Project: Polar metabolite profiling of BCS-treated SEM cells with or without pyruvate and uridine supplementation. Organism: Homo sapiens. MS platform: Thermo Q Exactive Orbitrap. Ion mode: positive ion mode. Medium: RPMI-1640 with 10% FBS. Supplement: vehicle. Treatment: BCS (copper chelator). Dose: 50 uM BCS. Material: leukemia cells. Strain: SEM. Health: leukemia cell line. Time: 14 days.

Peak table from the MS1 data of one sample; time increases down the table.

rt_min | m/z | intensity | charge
7.38 | 290.268 | 8.5e4 | -
7.38 | 222.112 | 8.3e4 | -
7.38 | 87.104 | 8.2e4 | -
7.38 | 309.039 | 8.1e4 | -
7.38 | 142.122 | 7.2e4 | -
7.38 | 280.161 | 5.7e4 | -
7.38 | 227.054 | 5.7e4 | -
7.38 | 159.112 | 5.4e4 | -
7.38 | 403.302 | 4.9e4 | -
7.38 | 87.044 | 4.4e4 | -
7.38 | 648.456 | 4.2e4 | -
7.40 | 116.076 | 5.7e5 | -
7.40 | 116.038 | 5.6e5 | -
7.40 | 146.117 | 2.3e5 | -
7.40 | 136.021 | 1.9e5 | -
7.40 | 121.087 | 1.8e5 | -
7.40 | 194.102 | 1.4e5 | -
7.40 | 321.127 | 1.4e5 | -
7.40 | 219.018 | 1.1e5 | -
7.40 | 310.174 | 9.9e4 | -
7.40 | 131.162 | 9.5e4 | -
7.40 | 178.158 | 8.5e4 | -
7.40 | 183.101 | 6.8e4 | -
7.40 | 207.123 | 6.5e4 | -
7.40 | 424.102 | 6.3e4 | -
7.40 | 151.111 | 5.5e4 | -
7.40 | 246.096 | 5.1e4 | -
7.40 | 396.964 | 4.6e4 | -
7.40 | 235.168 | 4.5e4 | -
7.40 | 210.100 | 4.1e4 | -
7.43 | 71.068 | 3.8e5 | -
7.43 | 418.959 | 3.7e5 | -
7.43 | 83.060 | 2.6e5 | -
7.43 | 249.107 | 1.0e5 | -
7.43 | 293.195 | 8.7e4 | -
7.43 | 122.120 | 7.7e4 | -
7.43 | 74.072 | 6.2e4 | -
7.43 | 537.165 | 6.0e4 | -
7.43 | 89.071 | 6.0e4 | -
7.43 | 457.302 | 5.7e4 | -
7.43 | 193.133 | 5.6e4 | -
7.43 | 359.252 | 5.5e4 | -
7.43 | 73.065 | 5.5e4 | -
7.43 | 289.071 | 5.3e4 | -
7.43 | 95.060 | 4.9e4 | -
7.43 | 174.148 | 4.5e4 | -
7.43 | 133.086 | 4.4e4 | -
7.45 | 158.092 | 2.4e5 | -
7.45 | 115.039 | 1.7e5 | -
7.45 | 172.152 | 1.3e5 | -
7.45 | 836.902 | 1.2e5 | -
7.45 | 116.085 | 1.1e5 | -
7.45 | 218.110 | 1.0e5 | -
7.45 | 440.941 | 7.7e4 | -
7.45 | 312.113 | 7.6e4 | -
7.45 | 499.065 | 6.4e4 | -
7.45 | 197.044 | 5.8e4 | -
7.45 | 294.115 | 4.9e4 | -
7.45 | 184.111 | 4.5e4 | -
7.45 | 759.211 | 4.4e4 | -
7.45 | 315.121 | 4.4e4 | -
7.48 | 241.154 | 5.7e5 | -
7.48 | 203.138 | 2.9e5 | -
7.48 | 308.132 | 1.3e5 | -
7.48 | 323.107 | 5.2e4 | -
7.48 | 758.210 | 4.7e4 | -
7.48 | 175.148 | 4.3e4 | -
7.48 | 272.185 | 4.2e4 | -
7.48 | 196.126 | 4.1e4 | -
7.50 | 130.067 | 6.2e5 | -
7.50 | 285.057 | 4.2e5 | 1
7.50 | 246.060 | 8.0e4 | -
7.50 | 391.126 | 7.6e4 | -
7.50 | 200.037 | 5.0e4 | -
7.50 | 139.018 | 4.8e4 | -
7.53 | 192.097 | 1.2e5 | -
7.53 | 160.096 | 9.5e4 | -
7.53 | 301.030 | 9.0e4 | -
7.53 | 182.071 | 8.6e4 | -
7.53 | 230.065 | 7.7e4 | -
7.53 | 456.160 | 7.7e4 | -
7.53 | 452.319 | 6.1e4 | -
7.53 | 684.194 | 5.8e4 | -
7.53 | 288.190 | 5.6e4 | -
7.55 | 124.087 | 1.8e5 | -
7.55 | 130.122 | 1.5e5 | -
7.55 | 129.091 | 1.0e5 | -
7.55 | 242.157 | 9.5e4 | -
7.55 | 182.088 | 9.1e4 | -
7.55 | 303.081 | 9.0e4 | -
7.55 | 262.091 | 8.4e4 | -
7.55 | 191.111 | 7.9e4 | -
7.55 | 319.062 | 7.3e4 | -
7.55 | 367.047 | 6.8e4 | -
7.55 | 150.076 | 6.7e4 | -
7.55 | 259.175 | 6.6e4 | -
7.55 | 137.096 | 5.3e4 | -
7.55 | 343.293 | 4.7e4 | -
7.55 | 126.055 | 4.3e4 | -
7.55 | 97.991 | 4.2e4 | -
7.58 | 119.049 | 6.1e5 | 1
7.58 | 444.147 | 5.8e5 | 1
7.58 | 147.044 | 5.5e5 | 1
7.58 | 173.081 | 4.5e5 | -
7.58 | 144.096 | 3.3e5 | -
7.58 | 189.123 | 3.3e5 | 1
7.58 | 389.117 | 2.0e5 | 1
7.58 | 194.112 | 1.5e5 | -
7.58 | 118.065 | 1.3e5 | -
7.58 | 155.070 | 1.2e5 | -
7.58 | 440.102 | 9.0e4 | -
7.58 | 212.103 | 8.4e4 | -
7.58 | 98.077 | 8.1e4 | -
7.58 | 183.078 | 6.4e4 | -
7.58 | 114.072 | 5.7e4 | -
7.58 | 430.237 | 5.6e4 | -
7.58 | 121.064 | 5.4e4 | -
7.58 | 162.997 | 5.3e4 | -
7.58 | 95.049 | 4.9e4 | -
7.58 | 190.101 | 4.4e4 | -
7.58 | 304.247 | 4.3e4 | -
7.58 | 245.193 | 4.3e4 | -
7.60 | 399.143 | 3.3e5 | -
7.60 | 192.101 | 1.9e5 | -
7.60 | 182.074 | 1.2e5 | -
7.60 | 214.070 | 1.0e5 | -
7.60 | 129.064 | 1.0e5 | -
7.60 | 91.054 | 7.7e4 | -
7.60 | 192.178 | 6.1e4 | -
7.60 | 233.134 | 6.1e4 | -
7.63 | 171.095 | 2.0e5 | -
7.63 | 189.086 | 1.4e5 | -
7.63 | 169.122 | 4.1e4 | -
7.65 | 201.050 | 2.0e5 | -
7.65 | 575.126 | 8.0e4 | -
7.65 | 223.032 | 4.1e4 | -
7.68 | 128.070 | 6.1e5 | 1
7.68 | 786.155 | 2.7e5 | 1
7.68 | 146.081 | 1.5e5 | -
7.68 | 382.132 | 7.2e4 | -
7.68 | 808.138 | 6.0e4 | -
7.68 | 236.997 | 5.5e4 | -
7.70 | 229.154 | 2.1e5 | -
7.70 | 177.159 | 1.5e5 | -
7.73 | 123.040 | 1.2e5 | -
7.75 | 170.081 | 1.1e5 | -
7.75 | 257.026 | 7.2e4 | -
7.75 | 191.139 | 5.0e4 | -
7.75 | 215.175 | 4.3e4 | -
7.78 | 170.128 | 3.2e5 | -
7.78 | 152.056 | 1.7e5 | -
7.78 | 162.103 | 5.3e4 | -
7.78 | 354.983 | 4.9e4 | -
7.80 | 345.163 | 6.7e4 | -
7.80 | 304.050 | 6.1e4 | -
7.80 | 175.090 | 5.3e4 | -
7.80 | 261.143 | 4.4e4 | -
7.80 | 101.071 | 4.1e4 | -
7.83 | 164.066 | 7.6e4 | -
7.83 | 162.118 | 6.8e4 | -
7.83 | 224.058 | 6.7e4 | -
7.83 | 280.101 | 5.1e4 | -
7.86 | 327.101 | 1.5e5 | -
7.86 | 430.089 | 1.3e5 | -
7.86 | 162.105 | 1.1e5 | -
7.86 | 247.057 | 7.0e4 | -
7.86 | 359.011 | 6.6e4 | -
7.86 | 163.109 | 4.9e4 | -
7.86 | 261.120 | 4.8e4 | -
7.86 | 138.076 | 4.3e4 | -
7.88 | 434.933 | 5.5e5 | -
7.88 | 231.097 | 5.2e5 | -
7.88 | 165.087 | 4.8e5 | -
7.88 | 156.029 | 4.5e5 | -
7.88 | 185.092 | 3.6e5 | -
7.88 | 89.034 | 3.2e5 | -
7.88 | 836.904 | 2.0e5 | -
7.88 | 630.043 | 2.0e5 | -
7.88 | 277.101 | 1.9e5 | -
7.88 | 292.113 | 1.4e5 | -
7.88 | 201.087 | 1.1e5 | -
7.88 | 161.092 | 1.0e5 | -
7.88 | 230.113 | 9.6e4 | -
7.88 | 440.940 | 8.8e4 | -
7.88 | 213.087 | 7.6e4 | -
7.88 | 229.081 | 7.4e4 | -
7.88 | 139.119 | 5.6e4 | -
7.88 | 153.065 | 5.1e4 | -
7.88 | 235.128 | 5.1e4 | -
7.88 | 191.102 | 4.5e4 | -
7.88 | 346.195 | 4.0e4 | -
7.91 | 274.103 | 4.4e5 | 1
7.91 | 597.969 | 6.9e4 | -
7.93 | 160.133 | 3.7e5 | -
7.93 | 263.159 | 2.1e5 | -
7.93 | 434.247 | 7.3e4 | -
7.96 | 277.088 | 5.2e5 | 1
7.96 | 134.081 | 1.4e5 | -
7.96 | 195.037 | 8.4e4 | -
7.96 | 293.062 | 4.9e4 | -
7.96 | 297.092 | 4.7e4 | -
7.98 | 192.086 | 2.3e5 | -
7.98 | 144.102 | 1.9e5 | -
8.01 | 336.022 | 2.9e5 | -
8.01 | 351.041 | 1.7e5 | -
8.01 | 188.139 | 1.6e5 | -
8.01 | 329.060 | 1.4e5 | -
8.01 | 252.107 | 1.4e5 | -
8.01 | 288.191 | 1.2e5 | -
8.01 | 275.073 | 8.9e4 | -
8.01 | 118.122 | 7.9e4 | -
8.01 | 149.117 | 7.5e4 | -
8.01 | 168.076 | 4.8e4 | -
8.01 | 173.164 | 4.3e4 | -
8.03 | 202.082 | 9.7e4 | -
8.03 | 255.008 | 7.5e4 | -
8.06 | 173.092 | 5.3e5 | -
8.06 | 156.101 | 1.5e5 | -
8.08 | 367.091 | 1.2e5 | -
8.08 | 221.112 | 1.1e5 | -
8.08 | 112.075 | 7.5e4 | -
8.08 | 209.003 | 7.5e4 | -
8.11 | 249.107 | 5.5e5 | -
8.11 | 244.128 | 1.9e5 | -
8.11 | 147.022 | 1.0e5 | -
8.11 | 213.123 | 1.0e5 | -
8.11 | 219.097 | 9.6e4 | -
8.11 | 115.123 | 5.6e4 | -
8.11 | 198.185 | 4.6e4 | -
8.13 | 205.190 | 2.8e5 | -
8.13 | 178.122 | 1.9e5 | -
8.13 | 469.274 | 9.4e4 | -
8.13 | 309.040 | 4.8e4 | -
8.16 | 185.055 | 4.1e5 | -
8.16 | 102.127 | 3.6e5 | -
8.16 | 151.029 | 2.8e5 | -
8.16 | 154.044 | 2.4e5 | -
8.16 | 167.045 | 1.5e5 | -
8.16 | 159.185 | 1.5e5 | -
8.16 | 137.034 | 1.1e5 | -
8.16 | 284.196 | 6.6e4 | -
8.16 | 313.174 | 5.5e4 | -
8.16 | 167.052 | 5.2e4 | -
8.16 | 166.045 | 4.9e4 | -
8.18 | 385.126 | 6.1e5 | 1
8.18 | 247.092 | 3.8e5 | -
8.18 | 194.117 | 2.3e5 | -
8.18 | 161.164 | 1.8e5 | -
8.18 | 362.084 | 1.5e5 | -
8.18 | 359.037 | 1.5e5 | -
8.18 | 130.086 | 1.2e5 | -
8.18 | 164.994 | 7.2e4 | -
8.18 | 234.997 | 6.7e4 | -
8.18 | 171.063 | 5.9e4 | -
8.18 | 404.057 | 5.9e4 | -
8.21 | 106.086 | 5.3e5 | -
8.21 | 247.128 | 5.0e5 | -
8.21 | 247.078 | 2.2e5 | -
8.21 | 214.071 | 2.0e5 | -
8.21 | 331.042 | 1.5e5 | -
8.21 | 224.112 | 1.2e5 | -
8.21 | 213.015 | 1.1e5 | -
8.21 | 248.076 | 5.4e4 | -
8.21 | 761.579 | 5.1e4 | -
8.21 | 208.169 | 5.0e4 | -
8.23 | 203.102 | 3.3e5 | -
8.23 | 390.112 | 1.9e5 | -
8.23 | 303.048 | 1.6e5 | -
8.23 | 279.117 | 6.3e4 | -
8.26 | 186.076 | 5.1e5 | -
8.26 | 180.086 | 3.2e5 | -
8.26 | 366.113 | 2.9e5 | -
8.26 | 326.087 | 8.7e4 | -
8.26 | 211.096 | 5.1e4 | -
8.28 | 569.059 | 2.4e5 | -
8.28 | 140.070 | 2.3e5 | -
8.28 | 515.088 | 2.0e5 | -
8.28 | 413.060 | 2.0e5 | -
8.28 | 298.092 | 1.9e5 | -
8.28 | 305.109 | 1.4e5 | -
8.28 | 350.119 | 1.3e5 | -
8.28 | 537.072 | 1.1e5 | -
8.28 | 565.052 | 1.0e5 | -
8.28 | 150.076 | 9.9e4 | -
8.28 | 212.105 | 8.8e4 | -
8.28 | 383.091 | 7.6e4 | -
8.28 | 207.086 | 7.5e4 | -
8.31 | 98.984 | 5.6e5 | -
8.31 | 237.107 | 4.4e5 | -
8.31 | 292.114 | 3.9e5 | -
8.31 | 253.103 | 3.4e5 | -
8.31 | 155.045 | 3.0e5 | -
8.31 | 291.020 | 2.9e5 | -
8.31 | 810.126 | 2.8e5 | 1
8.31 | 215.055 | 2.6e5 | -
8.31 | 160.024 | 2.2e5 | -
8.31 | 255.118 | 1.9e5 | -
8.31 | 226.092 | 1.7e5 | -
8.31 | 349.086 | 1.7e5 | -
8.31 | 356.959 | 1.7e5 | -
8.31 | 662.056 | 1.6e5 | -
8.31 | 645.012 | 1.5e5 | -
8.31 | 178.071 | 1.4e5 | -
8.31 | 514.053 | 1.4e5 | -
8.31 | 262.999 | 1.2e5 | -
8.31 | 641.005 | 1.2e5 | -
8.31 | 354.082 | 1.0e5 | -
8.31 | 230.045 | 1.0e5 | -
8.31 | 100.075 | 8.7e4 | -
8.31 | 160.060 | 8.7e4 | -
8.31 | 153.090 | 8.5e4 | -
8.31 | 169.085 | 8.5e4 | -
8.31 | 129.066 | 8.4e4 | -
8.31 | 115.050 | 8.2e4 | -
8.31 | 306.995 | 8.0e4 | -
8.31 | 140.010 | 7.9e4 | -
8.31 | 191.127 | 7.5e4 | -
8.31 | 123.080 | 7.4e4 | -
8.31 | 266.087 | 7.4e4 | -
8.31 | 274.066 | 7.0e4 | -
8.31 | 158.165 | 6.5e4 | -
8.31 | 239.065 | 6.0e4 | -
8.33 | 242.086 | 6.1e5 | -
8.33 | 340.985 | 6.0e5 | -
8.33 | 132.065 | 5.7e5 | -
8.33 | 258.044 | 5.1e5 | -
8.33 | 122.096 | 4.7e5 | 1
8.33 | 305.000 | 4.2e5 | -
8.33 | 307.064 | 4.2e5 | 1
8.33 | 224.076 | 4.1e5 | -
8.33 | 360.966 | 3.9e5 | -
8.33 | 168.076 | 3.5e5 | -
8.33 | 227.102 | 3.4e5 | -
8.33 | 189.039 | 3.2e5 | -
8.33 | 84.044 | 2.8e5 | -
8.33 | 195.061 | 2.7e5 | -
8.33 | 450.045 | 2.6e5 | -
8.33 | 164.055 | 2.6e5 | -
8.33 | 240.071 | 2.3e5 | -
8.33 | 245.112 | 2.2e5 | -
8.33 | 389.054 | 2.2e5 | -
8.33 | 322.007 | 2.1e5 | -
8.33 | 300.993 | 1.8e5 | -
8.33 | 332.059 | 1.8e5 | -
8.33 | 138.055 | 1.6e5 | -
8.33 | 189.050 | 1.5e5 | -
8.33 | 193.047 | 1.5e5 | -
8.33 | 276.070 | 1.5e5 | -
8.33 | 178.034 | 1.5e5 | -
8.33 | 366.973 | 1.4e5 | -
8.33 | 207.060 | 1.4e5 | -
8.33 | 229.957 | 1.4e5 | -
8.33 | 217.081 | 1.4e5 | -
8.33 | 295.189 | 1.3e5 | -
8.33 | 85.028 | 1.3e5 | -
8.33 | 167.033 | 1.1e5 | -
8.33 | 158.081 | 1.1e5 | -
8.33 | 112.039 | 1.1e5 | -
8.33 | 100.039 | 1.1e5 | -
8.33 | 680.472 | 1.0e5 | -
8.33 | 167.106 | 1.0e5 | -
8.33 | 127.050 | 9.0e4 | -
8.33 | 117.113 | 8.9e4 | -
8.33 | 260.076 | 8.7e4 | -
8.33 | 113.023 | 8.4e4 | -
8.33 | 155.010 | 8.3e4 | -
8.33 | 505.047 | 7.8e4 | -
8.33 | 111.044 | 7.7e4 | -
8.33 | 185.026 | 7.6e4 | -
8.33 | 131.034 | 7.5e4 | -
8.33 | 550.062 | 7.0e4 | -
8.36 | 130.050 | 6.4e5 | -
8.36 | 173.055 | 6.1e5 | -
8.36 | 111.007 | 5.9e5 | -
8.36 | 393.048 | 5.8e5 | -
8.36 | 497.058 | 5.3e5 | -
8.36 | 501.052 | 5.3e5 | -
8.36 | 248.016 | 5.2e5 | -
8.36 | 128.034 | 5.1e5 | -
8.36 | 233.026 | 5.1e5 | -
8.36 | 129.018 | 4.8e5 | -
8.36 | 391.051 | 4.7e5 | -
8.36 | 287.042 | 4.5e5 | -
8.36 | 283.048 | 4.3e5 | -
8.36 | 442.057 | 4.1e5 | -
8.36 | 166.070 | 3.8e5 | -
8.36 | 162.039 | 3.7e5 | -
8.36 | 293.037 | 3.6e5 | -
8.36 | 157.013 | 3.5e5 | -
8.36 | 707.068 | 3.5e5 | -
8.36 | 176.055 | 3.5e5 | -
8.36 | 90.055 | 3.4e5 | -
8.36 | 146.165 | 3.3e5 | -
8.36 | 250.987 | 3.3e5 | -
8.36 | 287.183 | 3.2e5 | 2
8.36 | 215.066 | 3.2e5 | -
8.36 | 168.011 | 3.1e5 | -
8.36 | 395.044 | 2.9e5 | -
8.36 | 181.037 | 2.8e5 | -
8.36 | 503.049 | 2.7e5 | -
